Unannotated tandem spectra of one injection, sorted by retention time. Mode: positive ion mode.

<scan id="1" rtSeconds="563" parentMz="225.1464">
<mz>91.048 93.066 97.975 98.056 105.041 107.042 109.043 110.077 115.052 119.077 120.078 123.072 126.054 128.057 129.041 134.077 135.064 136.045 136.104 137.110 141.071 142.067 143.111 155.052 169.068 193.071 195.098 196.095</mz>
<int>16 16 7 67 12 6 7 8 100 7 15 11 21 17 9 13 7 13 8 13 7 8 8 7 8 15 30 6</int>
</scan>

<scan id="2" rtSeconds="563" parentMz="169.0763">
<mz>95.076 115.052 121.082 140.045 141.075 147.861</mz>
<int>4 100 21 19 12 10</int>
</scan>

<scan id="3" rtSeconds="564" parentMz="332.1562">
<mz>91.049 95.072 100.075 102.099 103.052 105.062 107.044 120.042 128.048 130.062 131.069 132.079 146.055 156.039 175.087 257.095 265.117 269.125 270.117 284.164 286.168 288.104 302.151 303.110 304.225 314.152 315.136 330.130</mz>
<int>27 19 15 20 28 16 15 21 27 41 18 27 30 25 20 20 18 35 19 24 37 19 17 18 16 100 51 20</int>
</scan>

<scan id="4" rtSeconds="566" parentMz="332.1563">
<mz>91.055 101.050 107.043 110.058 118.062 119.072 125.096 128.049 130.057 132.048 145.077 146.061 147.063 171.844 181.089 269.129 286.154 289.036 289.161 301.099 313.130 314.152 314.376 315.159 316.182 317.128 330.161 332.155</mz>
<int>13 18 16 13 20 18 13 58 13 14 28 29 26 14 16 48 42 13 13 67 15 100 13 40 13 19 29 41</int>
</scan>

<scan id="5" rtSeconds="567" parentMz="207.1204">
<mz>89.031 91.049 93.057 94.058 98.006 102.029 103.051 105.045 106.053 107.072 108.064 110.082 115.050 117.056 118.063 120.033 121.067 123.070 124.089 133.070 138.156 148.060 149.042 163.118 167.072 189.094 192.047 205.180</mz>
<int>7 15 6 14 10 8 19 100 69 12 23 9 9 12 8 14 41 6 14 7 11 9 13 23 8 10 9 15</int>
</scan>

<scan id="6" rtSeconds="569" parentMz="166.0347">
<mz>94.049 94.909 95.066 95.992 97.005 97.109 104.042 105.069 106.039 107.999 108.078 111.010 121.065 122.079 125.007 125.087 127.004 129.073 130.061 139.846 140.063</mz>
<int>12 7 13 13 100 3 24 32 19 15 8 10 13 8 90 11 28 10 2 2 3</int>
</scan>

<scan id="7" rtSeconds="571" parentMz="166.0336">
<mz>92.022 95.001 95.058 96.004 96.927 97.007 97.071 98.002 103.054 104.046 105.067 106.079 107.071 108.076 109.057 115.039 119.055 121.001 125.001 125.065 125.154 125.943 126.005 138.048 148.067 166.032</mz>
<int>13 11 10 15 3 100 25 14 16 30 85 4 8 13 9 11 11 8 91 38 6 8 12 8 9 12</int>
</scan>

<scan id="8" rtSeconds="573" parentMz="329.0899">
<mz>99.022 107.069 110.031 110.983 119.051 121.069 123.076 130.062 132.082 146.058 148.076 159.065 269.110 271.087 282.115 283.065 284.089 288.023 297.141 299.004 299.159 300.133 310.157 311.096 312.127 313.138 314.161 327.180</mz>
<int>10 10 12 11 10 21 100 10 12 13 11 10 10 12 10 11 12 11 26 15 10 29 16 10 15 19 15 15</int>
</scan>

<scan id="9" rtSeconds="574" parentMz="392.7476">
<mz>104.038 111.037 112.032 118.064 137.104 195.111 260.104 263.083 270.097 275.158 278.114 281.095 283.041 285.168 286.140 301.693 304.078 312.092 314.083 329.096 336.145 348.119 359.231 373.183 374.157 375.103 376.174 391.179</mz>
<int>16 14 18 14 13 15 13 23 15 16 39 24 13 14 22 16 13 17 100 20 18 14 15 37 19 15 13 69</int>
</scan>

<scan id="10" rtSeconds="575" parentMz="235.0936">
<mz>91.051 94.990 97.003 100.073 101.039 102.048 104.052 106.057 107.058 108.056 113.037 115.052 116.059 117.052 132.069 133.956 135.093 140.050 141.069 143.066 149.102 152.066 153.062 159.067 178.064 205.078 206.079 207.083</mz>
<int>38 22 21 20 26 32 75 24 34 20 21 100 26 38 35 20 31 57 21 25 37 52 21 24 22 62 48 25</int>
</scan>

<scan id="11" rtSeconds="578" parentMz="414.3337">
<mz>98.090 99.090 100.103 129.052 130.064 135.045 258.146 259.171 281.083 281.172 288.097 299.111 302.053 311.163 324.097 331.177 343.077 351.013 361.151 368.156 377.174 382.161 384.179 398.149 398.302 399.140 412.310 414.332</mz>
<int>14 1 1 1 1 1 1 1 1 1 1 1 1 1 1 1 1 1 1 2 1 2 1 2 1 2 7 100</int>
</scan>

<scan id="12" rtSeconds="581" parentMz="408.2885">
<mz>91.055 98.092 115.071 130.056 132.060 157.082 158.062 266.082 276.185 281.212 283.100 284.103 285.097 298.145 311.202 318.063 359.111 365.265 375.231 377.163 379.102 388.102 390.155 391.161 393.265 395.274 406.196 408.287</mz>
<int>2 3 3 5 2 2 2 3 2 3 2 2 3 2 2 2 2 3 2 2 2 2 2 2 6 4 8 100</int>
</scan>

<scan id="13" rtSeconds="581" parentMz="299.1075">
<mz>91.050 92.047 95.051 103.045 106.072 107.058 108.063 110.081 111.045 117.063 120.052 121.063 130.064 135.053 136.018 136.073 145.061 164.086 253.111 272.172 279.148 280.167 281.124 282.150 283.167 296.249 297.176 297.296</mz>
<int>29 50 35 63 52 32 28 38 27 30 29 25 100 28 28 26 27 30 27 60 87 36 54 47 39 24 77 32</int>
</scan>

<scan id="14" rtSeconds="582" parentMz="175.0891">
<mz>94.062 102.038 103.046 103.902 104.046 105.060 106.054 111.955 113.029 114.034 128.070 129.053</mz>
<int>20 33 38 7 100 25 17 7 26 12 20 27</int>
</scan>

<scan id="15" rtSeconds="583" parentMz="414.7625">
<mz>98.092 109.073 118.062 126.066 133.094 158.056 159.052 248.075 265.098 271.068 282.161 283.112 289.140 293.120 298.112 310.123 311.113 368.128 379.189 380.133 396.169 396.318 397.184 398.275 399.145 399.296 412.321 413.172</mz>
<int>73 38 38 41 48 42 38 54 50 48 42 50 55 44 52 45 43 61 39 41 44 46 42 62 42 41 61 100</int>
</scan>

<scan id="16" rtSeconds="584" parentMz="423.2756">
<mz>93.036 108.046 112.038 118.062 120.081 121.043 122.070 136.091 154.069 252.150 265.098 266.131 270.088 282.122 315.308 320.112 335.079 379.108 386.200 393.136 397.258 403.140 406.275 407.269 408.135 411.286 415.234 421.213</mz>
<int>15 22 14 27 19 12 13 15 16 15 14 21 12 16 14 19 14 14 14 14 15 20 100 24 21 16 14 18</int>
</scan>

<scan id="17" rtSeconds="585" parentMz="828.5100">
<mz>154.201 274.097 321.135 323.256 346.113 353.216 353.685 354.059 355.212 376.137 387.246 409.174 415.119 431.285 437.120 453.119 464.152 499.010 509.051 536.217 544.257 546.217 554.705 616.261 676.239 812.495 813.483 814.177</mz>
<int>80 80 78 62 58 55 60 73 67 100 70 95 77 65 62 65 80 57 58 63 62 88 67 62 57 63 63 58</int>
</scan>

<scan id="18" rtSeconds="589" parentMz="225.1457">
<mz>97.053 98.059 102.035 104.043 105.051 106.041 114.050 115.054 116.058 117.055 118.036 121.071 128.059 129.059 130.063 131.067 132.051 140.049 141.047 142.071 144.047 154.066 155.074 156.080 181.078 182.085 183.083 207.156</mz>
<int>6 4 7 9 5 4 8 89 11 7 6 8 14 21 28 6 4 17 6 5 8 100 42 12 48 49 14 5</int>
</scan>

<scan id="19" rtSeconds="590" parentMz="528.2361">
<mz>130.065 131.065 132.076 145.071 172.084 216.073 243.088 244.097 284.148 286.026 286.151 287.048 287.165 301.135 512.194 525.240 526.186</mz>
<int>64 11 5 4 6 5 17 5 2 2 100 3 9 2 3 4 2</int>
</scan>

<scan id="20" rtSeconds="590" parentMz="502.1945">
<mz>98.056 103.051 104.061 117.065 131.082 133.090 153.060 161.070 172.088 243.092 244.088 272.058 289.113 294.098 295.166 300.154 327.145 365.159 373.109 378.159 385.158 403.067 465.134 471.128 473.122 473.265 484.196 500.165</mz>
<int>21 30 20 22 31 17 19 22 54 100 31 28 18 18 20 21 28 19 19 24 33 22 20 17 17 22 26 36</int>
</scan>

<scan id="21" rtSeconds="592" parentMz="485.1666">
<mz>103.054 118.060 122.069 128.051 130.061 145.067 146.130 170.069 172.090 243.080 244.078 256.100 282.131 290.069 292.071 303.077 322.151 324.137 327.149 329.067 344.067 420.150 440.181 457.162 459.810 468.184 483.190 485.166</mz>
<int>85 62 29 32 92 28 30 39 45 100 27 39 41 67 30 42 34 33 36 50 30 30 39 45 30 51 69 96</int>
</scan>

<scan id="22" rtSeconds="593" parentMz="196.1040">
<mz>91.051 94.026 97.064 104.049 105.066 107.060 108.062 110.061 111.077 115.048 118.061 119.054 123.100 125.038 132.042 133.997 134.106 135.036 144.949 151.184 154.063 177.089</mz>
<int>19 23 21 18 19 12 16 100 16 11 21 7 24 16 16 5 16 11 4 15 7 16</int>
</scan>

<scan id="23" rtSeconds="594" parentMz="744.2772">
<mz>264.065 296.122 319.117 326.126 331.001 333.103 340.102 372.177 375.110 383.105 388.120 395.160 397.201 413.127 414.161 458.081 461.223 462.126 480.159 503.154 505.161 542.751 588.154 700.366 726.249 727.215 741.273 742.302</mz>
<int>100 51 45 65 44 58 42 43 42 68 60 48 45 50 52 46 43 47 41 44 54 45 47 42 54 42 78 75</int>
</scan>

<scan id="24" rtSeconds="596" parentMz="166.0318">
<mz>94.060 95.009 104.040 105.068 109.000 111.022 121.076 124.069 130.062 133.059 138.007</mz>
<int>21 7 17 100 15 21 5 14 7 18 18</int>
</scan>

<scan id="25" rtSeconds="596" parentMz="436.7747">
<mz>111.039 118.060 121.060 123.084 130.067 137.048 144.084 181.087 256.174 257.182 270.175 276.032 283.123 293.153 306.166 314.109 320.164 353.186 362.207 366.197 406.114 407.163 419.147 420.132 421.104 421.238 434.259 435.249</mz>
<int>35 46 30 47 30 32 30 29 28 30 32 37 30 28 30 52 31 30 28 29 28 56 33 30 66 67 62 100</int>
</scan>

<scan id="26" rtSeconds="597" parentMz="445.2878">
<mz>98.093 121.057 126.050 133.091 135.043 139.032 169.073 260.237 262.152 308.103 308.213 310.120 324.136 327.083 342.112 354.031 380.996 384.055 410.183 415.068 415.337 417.163 420.115 425.207 426.169 427.193 428.234 443.213</mz>
<int>42 27 15 31 13 15 14 32 14 14 15 20 14 16 14 14 14 15 20 14 14 15 14 17 29 18 20 100</int>
</scan>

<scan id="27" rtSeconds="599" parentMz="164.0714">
<mz>95.060 103.052 104.050 105.069 106.060 106.890 109.037 120.912 120.965 123.065 133.040</mz>
<int>13 16 46 100 34 3 13 5 5 14 13</int>
</scan>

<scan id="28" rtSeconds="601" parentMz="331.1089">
<mz>89.036 91.048 92.047 95.055 98.054 103.050 107.045 111.033 116.045 118.058 123.073 130.063 131.067 136.095 145.024 158.061 173.040 269.105 270.125 270.898 286.181 291.137 296.073 299.111 312.137 314.155 329.170 331.106</mz>
<int>1 1 1 1 1 1 1 1 2 1 1 11 4 1 1 5 1 1 1 1 1 1 1 1 1 2 2 100</int>
</scan>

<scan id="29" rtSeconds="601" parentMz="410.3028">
<mz>98.094 114.094 121.060 122.071 123.076 282.125 292.090 348.260 349.244 350.185 365.266 366.273 367.278 376.276 377.110 377.270 378.268 391.164 392.103 392.300 393.247 394.264 395.278 395.432 396.276 397.286 408.288 410.302</mz>
<int>3 2 2 1 1 1 1 2 1 1 2 1 1 1 1 7 3 2 2 2 3 2 10 1 3 1 20 100</int>
</scan>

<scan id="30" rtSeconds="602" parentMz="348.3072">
<mz>95.081 97.041 99.063 105.071 109.096 114.041 130.069 132.031 133.080 160.061 250.074 277.170 282.122 287.187 294.147 298.108 301.114 302.164 316.083 318.110 329.179 329.274 330.312 331.154 338.097 346.145 346.282 348.307</mz>
<int>2 2 2 2 3 2 2 2 2 2 2 1 2 1 2 1 2 2 2 2 3 2 5 1 2 5 4 100</int>
</scan>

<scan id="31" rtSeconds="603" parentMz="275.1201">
<mz>91.056 95.084 101.057 104.057 105.062 107.061 110.072 111.107 112.072 115.053 129.075 130.064 131.075 132.066 146.057 146.117 165.051 171.925 194.914 245.968 254.103 255.090 256.099 257.106 258.111 259.125 260.120 273.136</mz>
<int>6 6 8 10 7 7 6 7 7 12 8 7 7 8 6 6 6 8 7 6 6 27 67 100 22 14 7 13</int>
</scan>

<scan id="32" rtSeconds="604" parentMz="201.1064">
<mz>89.031 91.047 95.054 101.055 102.041 103.051 105.066 106.072 107.055 115.056 116.047 117.057 118.044 120.041 123.109 125.072 128.073 129.066 130.058 131.052 132.089 133.058 142.062 143.054 145.062 146.092 160.038 160.091</mz>
<int>7 10 15 13 15 33 22 10 100 17 43 37 10 72 10 9 11 19 12 22 13 12 15 6 9 8 12 12</int>
</scan>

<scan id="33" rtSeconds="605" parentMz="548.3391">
<mz>101.058 135.059 267.095 270.133 273.997 286.129 287.687 298.150 302.144 319.119 321.176 331.132 357.248 378.141 384.170 391.260 411.176 419.137 423.110 428.272 433.074 512.185 513.231 526.610 528.266 530.202 545.241 546.246</mz>
<int>34 39 36 39 41 41 47 39 73 37 38 41 35 56 41 50 36 49 44 46 37 44 36 39 55 35 69 100</int>
</scan>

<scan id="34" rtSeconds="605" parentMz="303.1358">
<mz>91.047 101.090 102.058 103.052 107.052 109.040 112.016 115.053 119.039 128.055 129.051 130.067 150.114 169.073 176.101 255.099 257.115 269.118 270.080 272.106 274.115 275.143 282.101 283.122 284.121 285.107 301.159 303.136</mz>
<int>13 8 8 13 13 7 8 9 7 8 8 18 7 9 7 23 9 8 10 15 16 9 9 8 7 57 12 100</int>
</scan>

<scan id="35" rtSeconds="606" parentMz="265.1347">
<mz>91.055 92.058 95.073 98.089 102.053 103.057 104.050 108.010 113.022 116.044 117.069 118.062 120.063 121.033 122.041 123.012 123.079 124.054 126.087 130.064 131.058 132.044 133.071 136.074 147.063 170.071 250.069 263.128</mz>
<int>24 23 11 13 45 79 24 11 14 11 17 68 9 17 9 9 12 12 13 100 24 10 14 12 10 11 17 14</int>
</scan>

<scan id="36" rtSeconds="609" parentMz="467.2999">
<mz>92.045 106.065 107.047 121.069 123.045 130.046 132.050 164.106 175.118 256.106 264.134 282.055 296.120 299.005 299.134 304.066 306.146 314.099 334.177 399.111 401.191 433.176 434.173 438.308 447.736 448.171 449.219 465.205</mz>
<int>27 26 45 25 26 29 39 27 26 28 32 31 36 26 42 27 31 26 30 27 37 34 48 27 33 44 30 100</int>
</scan>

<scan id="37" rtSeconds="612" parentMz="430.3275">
<mz>97.068 98.092 99.106 123.077 126.126 137.118 158.087 215.118 260.230 263.122 264.080 265.095 293.112 306.128 319.057 320.171 321.138 347.072 348.065 370.184 382.099 384.287 398.191 411.152 413.146 413.324 428.316 430.328</mz>
<int>1 11 2 1 1 1 1 1 2 1 2 2 1 1 2 1 2 2 2 2 2 1 2 2 1 2 33 100</int>
</scan>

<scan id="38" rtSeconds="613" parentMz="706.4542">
<mz>380.334 431.161 704.423 706.449</mz>
<int>1 1 2 100</int>
</scan>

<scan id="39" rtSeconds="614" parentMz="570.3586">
<mz>105.049 110.058 121.051 124.067 133.085 138.053 144.035 165.104 267.093 283.132 286.108 307.141 308.154 329.124 334.089 398.140 399.117 405.205 413.158 433.141 436.129 451.259 503.305 530.249 541.189 554.166 555.192 568.312</mz>
<int>44 29 29 30 100 31 36 34 34 47 33 29 36 36 29 29 51 29 29 29 32 40 35 41 35 34 77 78</int>
</scan>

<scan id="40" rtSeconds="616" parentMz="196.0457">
<mz>89.033 93.053 94.992 104.048 105.052 106.064 107.059 108.002 109.010 110.015 111.006 115.039 116.046 117.055 118.063 121.007 122.007 123.022 129.992 134.010 135.015 136.019 148.029 149.030 150.034 178.028 179.037 180.017</mz>
<int>11 10 15 100 17 44 7 44 60 10 9 5 10 63 6 26 15 17 6 6 12 12 12 25 7 19 6 7</int>
</scan>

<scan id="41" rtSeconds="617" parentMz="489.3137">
<mz>94.049 107.046 110.112 111.042 117.031 122.068 127.049 131.083 133.083 263.122 265.099 294.141 304.125 318.107 323.099 326.082 328.140 335.128 351.149 353.206 358.197 371.105 391.116 410.781 443.264 470.240 473.210 487.226</mz>
<int>51 85 46 52 45 49 53 48 100 74 45 85 49 50 73 57 50 51 55 46 64 73 46 46 66 52 47 80</int>
</scan>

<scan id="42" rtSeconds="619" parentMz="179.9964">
<mz>91.044 92.974 93.968 95.996 97.970 103.036 104.038 105.060 106.077 109.009 110.000 111.085 118.062 118.992 119.997 121.006 121.104 122.002 123.010 132.062 133.075 134.017 135.008 136.022 138.977 139.968 147.030 148.023</mz>
<int>15 9 10 22 11 10 6 16 7 26 10 9 11 10 5 9 8 19 22 7 8 8 6 100 5 8 13 11</int>
</scan>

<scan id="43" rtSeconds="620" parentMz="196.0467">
<mz>89.031 91.042 94.993 95.999 103.037 104.047 105.054 106.065 108.002 109.011 110.013 116.046 117.055 118.059 120.002 121.006 122.003 123.023 129.997 135.013 136.022 147.013 148.018 149.031 150.024 152.982 178.035 179.998</mz>
<int>6 9 6 9 11 100 12 30 61 78 5 4 50 5 6 32 18 16 5 13 58 8 5 20 7 5 8 23</int>
</scan>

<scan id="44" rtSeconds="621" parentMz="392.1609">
<mz>95.053 101.059 120.049 123.002 123.072 142.072 150.077 264.111 268.107 289.148 290.114 295.102 299.073 301.120 310.205 312.124 328.163 329.107 359.191 360.128 367.103 372.174 373.107 374.168 375.185 376.146 379.328 390.195</mz>
<int>60 37 71 36 35 31 30 34 53 36 36 29 31 29 34 44 41 36 30 31 31 34 41 73 39 54 31 100</int>
</scan>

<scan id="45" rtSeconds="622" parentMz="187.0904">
<mz>86.092 91.051 102.039 103.051 104.046 105.066 106.062 107.048 111.046 115.051 116.055 117.058 118.051 119.045 120.043 121.051 128.104 130.060 131.062 132.046 133.060 142.054 143.062 144.045 145.069 159.085 160.075 187.088</mz>
<int>15 51 9 28 48 27 12 29 14 64 17 39 29 100 97 12 78 16 8 15 9 8 12 9 8 9 10 69</int>
</scan>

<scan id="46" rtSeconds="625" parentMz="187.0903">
<mz>89.033 90.037 91.050 102.039 104.050 105.057 107.047 108.061 115.054 116.054 117.055 118.047 119.046 120.043 121.045 128.104 129.048 130.061 131.057 132.063 133.053 140.047 146.062 159.091 160.083 161.082 172.057 187.087</mz>
<int>11 13 41 7 31 15 23 6 26 8 32 26 88 100 15 23 6 8 10 11 8 6 11 9 6 7 6 72</int>
</scan>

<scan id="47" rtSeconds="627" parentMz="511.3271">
<mz>95.014 102.037 107.075 126.054 197.053 201.007 272.307 276.120 299.043 309.118 321.145 333.107 357.116 372.231 377.202 383.246 384.181 389.143 394.162 404.087 420.141 424.225 426.188 427.148 449.087 467.162 492.234 509.192</mz>
<int>65 53 48 49 48 47 48 43 57 43 43 50 48 66 57 50 50 49 44 49 68 43 100 43 43 84 50 73</int>
</scan>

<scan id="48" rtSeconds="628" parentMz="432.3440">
<mz>98.093 99.098 285.118 414.336 430.157 430.329 432.346</mz>
<int>8 1 1 1 1 13 100</int>
</scan>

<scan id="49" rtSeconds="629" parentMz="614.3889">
<mz>168.037 249.094 279.085 283.189 285.140 288.162 297.099 300.089 312.217 330.207 331.173 337.140 342.160 352.167 353.106 370.134 371.167 379.083 387.146 393.107 395.124 398.154 520.076 537.162 547.347 577.184 595.301 612.176</mz>
<int>50 54 54 79 65 53 90 59 46 73 90 49 59 50 84 50 78 48 56 62 53 77 72 54 100 56 63 67</int>
</scan>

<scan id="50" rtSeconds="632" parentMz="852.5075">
<mz>98.092 291.044 318.075 326.144 332.207 344.150 365.168 383.023 393.007 399.329 403.945 423.147 436.171 440.174 441.178 448.183 452.208 472.294 474.132 509.323 524.266 532.129 572.129 597.168 765.222 785.774 823.268 852.510</mz>
<int>14 13 12 13 11 15 15 11 12 10 11 19 12 11 11 11 13 11 12 11 11 13 11 11 11 11 12 100</int>
</scan>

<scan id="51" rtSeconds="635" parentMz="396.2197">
<mz>94.057 95.071 98.092 111.093 115.049 117.052 120.047 123.087 263.124 275.073 278.149 286.063 287.134 306.122 308.147 310.116 312.248 332.216 333.186 338.144 359.006 361.204 366.081 377.106 377.341 379.094 393.468 394.213</mz>
<int>27 30 32 27 28 37 51 26 33 25 25 25 25 25 27 35 30 90 51 50 28 30 30 40 27 40 30 100</int>
</scan>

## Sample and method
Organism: Bacteria (unidentified marine isolate)
Instrument: micrOTOF-Q II
Extract: ethyl acetate
Material: bacterial culture extract
Insecticidal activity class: C
Method: C18 reverse phase, ESI positive, micrOTOF-Q II
Medium: A1 liquid medium
Study: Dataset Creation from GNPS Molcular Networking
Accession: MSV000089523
